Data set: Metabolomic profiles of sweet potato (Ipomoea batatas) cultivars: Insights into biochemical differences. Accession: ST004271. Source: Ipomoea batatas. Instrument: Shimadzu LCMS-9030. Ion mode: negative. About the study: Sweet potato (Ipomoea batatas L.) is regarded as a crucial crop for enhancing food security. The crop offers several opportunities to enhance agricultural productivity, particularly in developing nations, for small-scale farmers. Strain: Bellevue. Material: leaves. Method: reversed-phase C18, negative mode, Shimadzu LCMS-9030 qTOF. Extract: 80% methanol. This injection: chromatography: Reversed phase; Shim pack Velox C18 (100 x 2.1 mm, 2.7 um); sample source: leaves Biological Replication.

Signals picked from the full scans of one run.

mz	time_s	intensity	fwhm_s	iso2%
598.310	478	2.4e3	5	-
421.938	478	1.2e3	5	-
509.289	478	1.1e3	8	-
445.588	478	1.1e3	3	-
480.301	478	1.2e3	13	-
421.714	478	1.2e3	2	-
184.977	478	1.1e3	3	-
421.827	478	9.6e2	2	-
422.347	478	2.8e3	3	-
421.460	478	2.0e3	1	-
447.075	478	1.6e3	1	-
837.486	478	1.5e3	39	-
421.854	478	1.1e3	4	-
548.108	479	9.3e2	1	-
184.981	479	8.9e2	11	-
445.524	479	1.3e3	2	-
913.593	479	1.0e3	8	-
445.497	479	1.1e3	4	-
569.153	480	1.2e3	23	-
564.166	480	9.6e2	3	-
422.589	480	9.2e2	8	-
547.429	480	1.1e3	3	-
447.161	480	3.0e3	2	-
445.395	480	1.4e3	3	-
421.775	480	1.4e3	1	-
572.118	480	1.2e3	9	-
421.989	480	9.8e2	3	-
589.183	480	9.6e2	13	-
576.181	481	1.1e3	11	-
447.192	481	3.0e3	3	-
447.118	481	2.3e3	1	-
445.351	481	1.3e3	1	-
588.181	481	2.0e3	11	-
421.875	481	1.3e3	4	-
253.218	481	1.0e3	12	-
448.068	481	3.6e3	2	-
185.022	481	3.3e3	13	-
422.387	481	1.7e3	2	-
949.568	481	1.4e3	6	-
445.473	481	9.1e2	2	-
421.467	481	2.3e3	3	-
421.691	481	1.2e3	2	-
421.595	481	1.1e3	3	-
896.658	481	1.1e3	5	-
447.991	482	3.6e3	5	-
447.620	482	2.9e3	11	-
422.085	482	1.1e3	4	-
341.200	482	2.0e3	6	-
445.361	482	1.8e3	1	-
449.758	482	1.3e3	5	-
896.709	482	9.8e2	4	-
449.603	482	1.9e3	3	-
422.015	482	1.1e3	4	-
447.173	482	3.1e3	2	-
134.894	482	1.9e3	17	-
445.538	482	1.3e3	3	-
447.105	483	1.4e3	1	-
421.852	483	1.1e3	4	-
421.829	483	2.5e3	2	-
895.680	483	2.0e3	3	-
448.444	483	1.8e3	5	-
381.233	483	1.5e3	6	-
444.985	483	1.1e3	2	-
963.382	483	1.1e3	10	-
422.592	483	1.1e3	1	-
872.507	483	1.0e3	11	-
895.698	484	1.5e3	3	-
444.974	484	9.8e2	3	-
447.182	484	3.5e3	1	-
568.151	484	3.2e3	22	-
583.228	484	2.8e3	12	-
896.680	484	1.7e3	3	-
610.093	484	9.4e2	11	-
447.160	484	2.7e3	2	-
421.897	484	1.6e3	5	-
422.386	484	1.3e3	3	-
445.176	484	9.1e2	2	-
449.367	485	2.8e3	1	-
449.599	485	2.3e3	3	-
489.255	485	2.1e3	3	-
422.359	485	1.9e3	3	-
445.080	485	1.3e3	3	-
422.014	485	1.2e3	3	-
448.020	485	1.9e3	2	-
421.714	485	1.4e3	1	-
421.502	485	1.1e3	2	-
608.095	485	1.0e3	12	-
421.785	485	9.6e2	1	-
445.371	486	1.5e3	1	-
421.560	486	1.1e3	2	-
421.917	486	9.6e2	5	-
447.639	486	2.6e3	7	-
481.223	486	1.5e3	6	-
479.225	486	2.8e3	6	-
422.058	486	1.7e3	2	-
523.166	486	2.7e3	11	-
303.201	486	9.5e2	4	-
421.827	486	2.3e3	2	-
280.173	487	2.7e3	2	-
422.795	487	1.2e3	4	-
